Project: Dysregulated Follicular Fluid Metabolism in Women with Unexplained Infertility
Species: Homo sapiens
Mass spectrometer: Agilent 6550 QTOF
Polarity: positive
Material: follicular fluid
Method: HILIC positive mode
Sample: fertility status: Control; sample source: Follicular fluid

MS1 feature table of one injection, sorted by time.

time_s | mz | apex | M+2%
115 | 587.5415 | 2.4e3 | -
115 | 272.2556 | 2.4e3 | -
115 | 186.2196 | 2.0e3 | -
115 | 595.5855 | 1.9e3 | -
118 | 952.6214 | 7.2e3 | -
118 | 980.6507 | 3.9e3 | -
118 | 559.5112 | 2.4e3 | -
118 | 368.1821 | 2.2e3 | -
118 | 838.5051 | 2.2e3 | -
118 | 590.4469 | 1.8e3 | -
122 | 976.6209 | 3.9e3 | -
122 | 978.6345 | 3.0e3 | -
122 | 552.3955 | 2.3e3 | -
122 | 846.5318 | 2.1e3 | -
122 | 861.6605 | 1.9e3 | -
122 | 412.2771 | 1.7e3 | -
124 | 818.6007 | 1.1e4 | -
124 | 876.6752 | 1.1e4 | -
124 | 850.6586 | 9.1e3 | -
124 | 848.6434 | 7.4e3 | -
124 | 791.5713 | 5.5e3 | -
124 | 572.3650 | 4.7e3 | -
124 | 829.5465 | 4.3e3 | -
124 | 848.5475 | 4.2e3 | -
124 | 856.5740 | 3.5e3 | -
124 | 858.5901 | 3.0e3 | -
124 | 874.6597 | 2.9e3 | -
124 | 904.7029 | 2.8e3 | -
124 | 328.2457 | 2.5e3 | -
124 | 860.6060 | 2.5e3 | -
124 | 571.3528 | 2.4e3 | -
124 | 844.5171 | 2.4e3 | -
124 | 864.6331 | 2.1e3 | -
124 | 551.3838 | 2.1e3 | -
124 | 902.6899 | 2.0e3 | -
124 | 850.5605 | 2.0e3 | -
129 | 852.6739 | 6.7e3 | -
129 | 823.5359 | 2.1e3 | -
129 | 842.6336 | 2.0e3 | -
129 | 862.6230 | 1.9e3 | -
132 | 124.9984 | 2.7e3 | -
132 | 841.6301 | 2.1e3 | -
132 | 855.6940 | 1.5e3 | -
134 | 844.6437 | 2.5e3 | -
134 | 740.5465 | 1.2e3 | -
139 | 754.5339 | 4.2e3 | -
143 | 281.2925 | 1.8e3 | -
146 | 718.5689 | 1.1e4 | -
150 | 679.5048 | 4.2e3 | -
150 | 549.3672 | 3.0e3 | -
150 | 868.5435 | 2.7e3 | -
150 | 828.6782 | 1.7e3 | -
150 | 678.4946 | 1.3e3 | -
153 | 416.2227 | 1.2e4 | -
153 | 506.3552 | 8.6e3 | -
153 | 412.2809 | 3.5e3 | -
153 | 538.3825 | 2.4e3 | -
153 | 134.0697 | 1.5e3 | -
153 | 856.7052 | 1.5e3 | -
153 | 139.0488 | 1.3e3 | -
153 | 218.0836 | 1.2e3 | -
156 | 873.6331 | 7.3e3 | -
156 | 800.6427 | 4.2e3 | -
156 | 327.2003 | 1.4e3 | -
159 | 899.6502 | 6.5e3 | 28
159 | 895.6200 | 4.2e3 | -
159 | 923.6498 | 2.0e3 | -
159 | 826.5803 | 1.7e3 | -
159 | 593.4418 | 1.2e3 | -
162 | 897.6331 | 4.4e3 | -
162 | 151.0599 | 3.6e3 | -
162 | 989.6475 | 2.0e3 | -
162 | 445.2871 | 1.4e3 | -
168 | 609.3920 | 9.2e3 | -
168 | 650.5877 | 7.7e3 | -
168 | 678.6189 | 7.2e3 | -
168 | 227.1235 | 6.2e3 | -
168 | 598.3435 | 6.0e3 | -
168 | 644.4659 | 5.3e3 | -
168 | 136.0465 | 2.5e3 | -
170 | 312.2119 | 2.3e3 | -
173 | 533.4509 | 1.1e4 | -
173 | 573.4450 | 1.1e4 | -
173 | 519.3987 | 1.0e4 | -
173 | 591.4552 | 9.5e3 | -
173 | 423.1661 | 9.3e3 | -
173 | 615.4533 | 8.0e3 | -
173 | 540.4411 | 3.2e3 | -
173 | 484.3645 | 2.9e3 | -
173 | 489.3114 | 2.7e3 | -
173 | 326.3748 | 2.4e3 | -
173 | 313.2708 | 2.4e3 | -
173 | 289.2193 | 2.1e3 | -
173 | 555.3500 | 1.9e3 | -
177 | 136.0601 | 5.0e3 | -
177 | 512.4617 | 3.0e3 | -
177 | 540.4926 | 2.6e3 | -
180 | 774.5622 | 1.0e4 | 102
180 | 479.3276 | 9.0e3 | -
180 | 527.3761 | 5.0e3 | -
183 | 208.1312 | 4.8e3 | -
183 | 240.2296 | 3.3e3 | -
183 | 512.3549 | 2.5e3 | -
183 | 503.3255 | 2.1e3 | -
187 | 567.3206 | 2.3e3 | -
190 | 293.1882 | 2.6e3 | -
193 | 428.3684 | 8.5e3 | -
193 | 910.4746 | 2.9e3 | -
193 | 559.2935 | 2.5e3 | -
193 | 563.3256 | 2.5e3 | -
193 | 717.4096 | 2.3e3 | -
193 | 817.6217 | 2.3e3 | -
193 | 552.3480 | 2.2e3 | -
193 | 537.3004 | 2.1e3 | -
193 | 445.2878 | 2.1e3 | -
196 | 250.0814 | 4.6e3 | -
196 | 516.3029 | 4.1e3 | -
196 | 268.1041 | 3.3e3 | -
196 | 232.0735 | 3.3e3 | -
196 | 422.3228 | 3.2e3 | -
196 | 483.2451 | 2.7e3 | -
196 | 285.2372 | 2.6e3 | -
199 | 490.2835 | 3.7e3 | -
199 | 470.3120 | 2.6e3 | -
199 | 465.2808 | 2.4e3 | -
202 | 396.3072 | 1.1e4 | -
202 | 358.2916 | 8.6e3 | -
202 | 394.2913 | 8.1e3 | -
202 | 714.3945 | 5.2e3 | -
202 | 574.3149 | 4.3e3 | -
202 | 752.5101 | 3.6e3 | -
202 | 578.2738 | 3.4e3 | -
202 | 369.2169 | 3.1e3 | -
202 | 577.2810 | 2.7e3 | -
202 | 658.5026 | 2.6e3 | -
206 | 232.2108 | 4.1e3 | -
206 | 255.2272 | 3.9e3 | -
209 | 330.2609 | 9.2e3 | -
209 | 282.1898 | 8.2e3 | -
209 | 170.1270 | 5.2e3 | -
209 | 476.2491 | 3.4e3 | -
209 | 468.3834 | 3.3e3 | -
209 | 547.4299 | 3.2e3 | -
209 | 614.4762 | 2.9e3 | -
209 | 255.1420 | 2.6e3 | -
209 | 360.1553 | 2.6e3 | -
209 | 186.2197 | 2.5e3 | -
209 | 512.4979 | 2.5e3 | -
209 | 822.7447 | 2.4e3 | -
209 | 351.2041 | 2.4e3 | -
209 | 533.3368 | 2.1e3 | -
213 | 576.2760 | 8.4e3 | -
213 | 138.1010 | 6.7e3 | -
213 | 316.2089 | 6.1e3 | -
213 | 298.1825 | 4.8e3 | -
213 | 716.4081 | 3.2e3 | -
213 | 656.5720 | 3.2e3 | -
213 | 343.2914 | 3.2e3 | -
213 | 171.1586 | 3.1e3 | -
213 | 100.1108 | 2.8e3 | -
213 | 561.4058 | 2.7e3 | -
213 | 545.4123 | 2.6e3 | -
213 | 271.1747 | 2.6e3 | -
213 | 289.2293 | 2.5e3 | -
213 | 444.3272 | 2.4e3 | -
216 | 369.3480 | 9.8e3 | -
216 | 874.7767 | 8.6e3 | -
216 | 150.1109 | 6.8e3 | -
216 | 592.3126 | 6.4e3 | -
216 | 175.1430 | 4.6e3 | -
216 | 850.7763 | 4.4e3 | -
216 | 872.7607 | 4.0e3 | -
216 | 848.7610 | 3.5e3 | -
216 | 284.3285 | 3.4e3 | -
216 | 409.2080 | 3.3e3 | -
216 | 300.1534 | 3.1e3 | -
216 | 339.2045 | 2.9e3 | -
216 | 257.1592 | 2.9e3 | -
216 | 330.1457 | 2.9e3 | -
216 | 308.1770 | 2.8e3 | -
219 | 876.7915 | 8.2e3 | -
219 | 263.1037 | 7.8e3 | -
219 | 112.0494 | 7.4e3 | -
219 | 111.0436 | 6.1e3 | -
219 | 355.2808 | 5.3e3 | -
219 | 143.0797 | 4.4e3 | -
219 | 311.2114 | 4.2e3 | -
219 | 898.7737 | 3.4e3 | -
219 | 188.1376 | 3.3e3 | -
219 | 902.8063 | 3.3e3 | -
219 | 195.1214 | 3.2e3 | -
219 | 419.3114 | 3.1e3 | -
219 | 419.1922 | 2.9e3 | -
219 | 169.1428 | 2.9e3 | -
219 | 533.3871 | 2.7e3 | -
219 | 587.5424 | 2.6e3 | -
219 | 246.0770 | 2.5e3 | -
222 | 160.1314 | 1.1e4 | -
222 | 102.1267 | 1.0e4 | -
222 | 356.2767 | 8.4e3 | -
